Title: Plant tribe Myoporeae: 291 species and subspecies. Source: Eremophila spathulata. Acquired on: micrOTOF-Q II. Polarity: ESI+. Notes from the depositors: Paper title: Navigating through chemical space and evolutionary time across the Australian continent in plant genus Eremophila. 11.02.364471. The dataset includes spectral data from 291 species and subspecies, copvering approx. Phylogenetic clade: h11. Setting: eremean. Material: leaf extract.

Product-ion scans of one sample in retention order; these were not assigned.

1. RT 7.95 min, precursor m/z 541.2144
#mz	intensity
121.0656	4
121.1011	15
149.0600	22
149.0930	12
150.0623	3
167.0715	11
167.1060	27
177.0551	100
178.0589	10
195.0652	47
196.0657	8
325.1438	6
343.1537	19
344.1554	5

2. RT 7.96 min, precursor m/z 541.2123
#mz	intensity
93.0705	4
121.1014	16
149.0604	25
149.0922	11
167.0707	10
167.1063	24
177.0546	100
178.0576	11
195.0658	34
196.0695	5
297.1455	4
325.1441	5
343.1520	15
344.1551	3

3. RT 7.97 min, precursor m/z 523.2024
#mz	intensity
93.0686	10
121.0971	20
149.0591	44
150.0606	6
167.0727	6
167.1062	29
168.1073	5
177.0551	100
178.0585	18
195.0649	38
297.1438	5
339.1101	5
343.1536	11
343.2043	6

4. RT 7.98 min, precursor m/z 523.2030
#mz	intensity
93.0685	10
105.0799	7
121.1014	18
149.0604	34
149.0953	22
150.0616	6
167.0751	9
167.1070	16
177.0542	100
178.0576	6
178.0937	6
195.0639	33
321.0921	7
343.1608	12

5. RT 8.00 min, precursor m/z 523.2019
#mz	intensity
93.0885	6
121.1008	26
149.0609	35
150.1006	6
159.0399	7
167.0719	11
167.1078	23
173.1425	6
177.0552	100
178.0578	9
195.0668	37
307.1396	6
321.1198	6
343.1488	9

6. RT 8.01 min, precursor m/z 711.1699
#mz	intensity
147.0423	70
355.0824	16
409.0984	31
427.1055	100
428.1089	40
445.1122	31
511.1331	16
573.1378	26
621.1625	15
657.1611	23
657.2302	19
675.1701	19
693.1788	36
694.1820	21

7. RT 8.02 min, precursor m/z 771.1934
#mz	intensity
207.0673	100
208.0693	14
379.0889	10
409.0891	32
427.1028	98
428.1104	20
445.1292	19
511.1161	9
547.1625	14
717.1830	9
735.1979	16
736.1770	9
753.2183	40
754.2076	13

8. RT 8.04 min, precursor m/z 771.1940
#mz	intensity
207.0654	100
355.0846	10
409.0913	21
427.1007	81
428.1116	26
445.1124	31
633.1549	13
681.1735	12
717.1791	12
735.1904	29
736.2091	13
736.3119	11
753.1972	38
754.1992	13

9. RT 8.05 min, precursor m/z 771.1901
#mz	intensity
177.0580	11
207.0654	100
208.0645	13
379.0767	12
409.0916	23
427.1002	72
428.1067	15
445.1125	34
511.1281	12
681.1879	12
687.1776	11
717.1718	15
735.1705	18
753.2168	33

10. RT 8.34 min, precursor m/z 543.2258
#mz	intensity
123.1168	9
149.0611	11
151.1086	7
169.1226	57
170.1237	6
177.0545	100
178.0567	20
187.1303	12
195.0659	23
327.1567	14
328.1578	6
345.1700	57
346.1702	19
363.1861	12

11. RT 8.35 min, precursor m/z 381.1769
#mz	intensity
93.0687	12
95.0932	13
109.0985	11
121.0628	19
123.1194	48
149.0621	49
151.1136	10
159.0437	10
169.1216	31
175.0393	9
177.0555	100
178.0585	8
327.1650	9
345.1567	8

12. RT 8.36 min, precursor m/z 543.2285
#mz	intensity
123.1160	12
149.0607	15
151.1108	6
167.0723	6
169.1224	68
170.1253	8
177.0551	100
178.0587	15
187.1320	11
195.0645	24
327.1568	16
345.1687	80
346.1711	19
363.1816	12

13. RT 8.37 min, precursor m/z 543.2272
#mz	intensity
123.1177	8
149.0602	13
167.0710	6
169.1224	49
170.1256	6
175.0396	6
177.0548	100
178.0576	14
187.1337	6
195.0645	21
327.1572	14
345.1687	62
346.1746	12
363.1806	11

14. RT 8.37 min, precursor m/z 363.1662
#mz	intensity
81.0692	16
95.0875	15
103.0548	8
105.0721	12
113.0596	9
121.0634	18
123.1169	35
149.0580	28
159.0417	19
169.1251	13
177.0552	100
178.0591	17
218.1061	8
327.1511	9

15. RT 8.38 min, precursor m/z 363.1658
#mz	intensity
81.0696	20
83.0495	9
93.0715	19
95.0857	21
103.0504	7
113.0625	7
121.0642	18
123.1189	22
149.0570	36
159.0466	19
159.1185	8
177.0565	100
205.1269	7
299.1693	9

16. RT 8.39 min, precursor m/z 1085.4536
#mz	intensity
177.0548	13
187.1342	4
195.0746	4
345.1717	10
346.1733	3
363.1783	26
364.1857	6
381.1908	100
382.1977	25
525.2368	9
526.2284	3
543.2423	18
543.3687	5
544.2427	5

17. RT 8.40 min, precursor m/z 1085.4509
#mz	intensity
177.0518	13
187.1311	3
195.0639	5
345.1697	12
346.1816	3
347.2499	2
363.1792	27
364.1831	8
381.1891	100
382.1953	28
383.1988	6
525.2411	6
543.2438	21
544.2513	10

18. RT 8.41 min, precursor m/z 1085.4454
#mz	intensity
169.1234	2
177.0655	5
187.1326	5
195.0650	3
337.1226	2
345.1713	13
346.1718	7
363.1836	26
364.1760	7
381.1898	100
382.1916	27
525.2355	7
543.2492	19
544.2429	5

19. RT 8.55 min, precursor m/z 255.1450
#mz	intensity
81.0706	41
93.0697	77
95.0852	100
105.0707	39
107.0852	62
119.0867	52
121.1026	54
131.0855	83
133.1024	51
135.0778	45
145.1005	68
157.1000	48
159.1180	50
173.1325	78

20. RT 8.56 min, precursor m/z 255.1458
#mz	intensity
67.0552	47
79.0546	54
81.0693	83
93.0701	79
95.0504	48
95.0858	83
105.0706	60
107.0861	82
119.0856	56
121.1007	50
131.0859	100
145.1006	69
159.1176	48
173.1333	90

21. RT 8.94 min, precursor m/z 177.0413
#mz	intensity
71.0109	11
77.0381	100
78.0430	12
79.0540	46
91.0549	80
93.0713	43
95.0499	13
103.0536	77
105.0448	14
105.0688	43
117.0314	13
121.0656	41
131.0488	50
159.0455	23

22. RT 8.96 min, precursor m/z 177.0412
#mz	intensity
77.0384	100
78.0462	12
79.0540	28
81.0708	11
91.0555	63
93.0708	33
95.0477	12
103.0545	65
105.0407	13
105.0691	42
107.0484	12
121.0646	24
131.0488	42
159.0454	15

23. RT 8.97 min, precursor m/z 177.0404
#mz	intensity
77.0380	100
79.0538	32
81.0326	11
91.0541	68
93.0694	46
103.0547	99
104.0594	14
105.0438	14
105.0713	42
121.0632	44
131.0497	53
132.0551	13
159.0426	23
162.0328	13

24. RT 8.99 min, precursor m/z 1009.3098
#mz	intensity
177.0546	39
178.0574	5
195.0636	17
325.1076	100
326.1106	15
327.1086	2
343.1180	35
344.1160	11
345.1216	2
505.1744	2

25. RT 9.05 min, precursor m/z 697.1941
#mz	intensity
147.0441	13
177.0562	100
178.0544	13
339.1073	19
340.1053	4
341.1401	4

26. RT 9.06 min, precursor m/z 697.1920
#mz	intensity
147.0456	11
149.0593	5
177.0546	100
178.0625	15
195.0636	9
321.0879	6
339.1107	25
340.1277	4
341.0974	5
479.2815	4

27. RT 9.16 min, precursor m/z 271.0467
#mz	intensity
85.0766	39
95.0839	51
107.0850	67
108.0904	49
111.0422	38
119.0842	49
121.1049	41
131.1084	31
135.1194	43
137.0963	31
145.0981	39
153.0177	100
165.1291	65
173.1320	33

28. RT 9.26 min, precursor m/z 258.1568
#mz	intensity
69.0705	31
95.0851	50
107.0851	18
109.1037	65
127.0733	29
133.0993	28
137.0943	22
139.0750	44
149.1279	24
151.1101	25
159.1154	26
177.1273	100
195.1378	68
223.1330	18

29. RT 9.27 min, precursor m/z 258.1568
#mz	intensity
69.0685	32
81.0685	19
95.0853	55
107.0881	27
109.1003	100
111.0808	31
127.0757	28
133.0997	19
137.0929	20
139.0762	27
151.1114	19
159.1162	23
177.1267	93
195.1375	62

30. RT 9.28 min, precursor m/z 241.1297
#mz	intensity
67.0534	53
69.0691	44
81.0687	23
95.0857	54
107.0902	16
109.1013	100
111.0782	18
119.0873	23
127.0762	17
133.1002	24
139.0723	16
159.1161	34
177.1316	31
181.0835	18
